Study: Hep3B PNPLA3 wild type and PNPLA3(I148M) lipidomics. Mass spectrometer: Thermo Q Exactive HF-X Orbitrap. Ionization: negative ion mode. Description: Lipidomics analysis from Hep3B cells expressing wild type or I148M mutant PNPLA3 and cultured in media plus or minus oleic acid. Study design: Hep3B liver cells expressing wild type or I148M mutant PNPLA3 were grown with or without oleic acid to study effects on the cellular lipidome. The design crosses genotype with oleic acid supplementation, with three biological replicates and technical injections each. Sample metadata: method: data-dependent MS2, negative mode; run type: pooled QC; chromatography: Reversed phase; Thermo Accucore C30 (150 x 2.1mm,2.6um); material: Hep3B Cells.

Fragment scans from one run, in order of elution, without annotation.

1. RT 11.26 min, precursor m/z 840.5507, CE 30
59.8985 35
62.0816 29
85.9885 28
95.0490 27
97.0800 27
163.8672 27
267.2342 28
302.8234 100
303.2323 94
304.0518 30
403.7366 29
663.1755 31
790.2624 29

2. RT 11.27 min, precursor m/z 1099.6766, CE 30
94.0542 17
220.2366 19
280.1450 16
302.8234 100
409.8681 15
446.7980 16
461.0988 16
507.9926 17
508.5906 19
525.3674 18
541.4544 16
710.2196 32
750.9669 17
760.0558 16

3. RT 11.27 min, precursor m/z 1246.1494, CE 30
117.8575 12
172.1660 12
241.8840 14
256.9209 13
302.8346 100
315.0136 13
427.0635 13
435.7947 12
465.9628 13
474.7703 14
716.1724 34
768.7844 19
788.9716 13

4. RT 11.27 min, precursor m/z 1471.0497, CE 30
253.2165 16
255.2326 59
256.2369 16
259.2438 10
302.8230 12
303.2326 100
304.2366 31
412.4484 11
520.7625 9
613.9683 8
660.2413 10
739.8361 9

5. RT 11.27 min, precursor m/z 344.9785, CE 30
149.0651 39
188.8116 39
200.2514 38
234.9878 51
280.9824 100
302.8343 67
341.1487 36

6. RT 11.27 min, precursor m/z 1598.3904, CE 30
114.2779 23
170.0054 24
204.7176 24
302.8199 100
302.8419 87
306.1143 20
313.0586 21
323.4442 22
438.4274 27
521.0233 22
533.9305 22
715.6891 63
901.6797 23
937.0013 24

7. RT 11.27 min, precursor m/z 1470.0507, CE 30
167.0826 5
176.1110 6
196.0381 6
253.2170 9
255.2326 63
259.2430 12
302.8286 23
303.2329 100
360.6960 7
452.2777 13
866.2941 7

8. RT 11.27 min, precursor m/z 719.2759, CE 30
61.9738 21
64.9852 15
71.0521 17
73.0606 15
98.9845 19
151.9456 16
212.9526 100
254.2210 28
302.8349 18
456.4772 18
470.2237 19

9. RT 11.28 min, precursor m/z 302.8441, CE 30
62.0729 100
80.0093 65
134.0996 58
166.9631 66
272.2423 63

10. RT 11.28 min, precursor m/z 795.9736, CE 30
57.9062 38
62.0727 69
100.0947 38
116.8829 35
133.0650 37
134.9596 38
183.7812 35
266.8776 41
302.8181 75
302.8400 100
406.0923 42
466.9034 42
487.2339 39
684.0754 41

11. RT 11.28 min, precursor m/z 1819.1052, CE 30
129.6214 33
154.1735 30
238.2199 32
302.8215 100
324.9889 38
422.3669 35
671.2776 43
702.6823 53
769.9813 34
805.8359 35
1038.4734 38
1214.8571 38
1473.6730 40
1555.1764 44
1795.8372 45

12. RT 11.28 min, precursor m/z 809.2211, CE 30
87.9144 25
88.9508 25
302.8351 100
338.2617 23
458.9242 28
519.8118 24
670.1277 25
702.1267 35
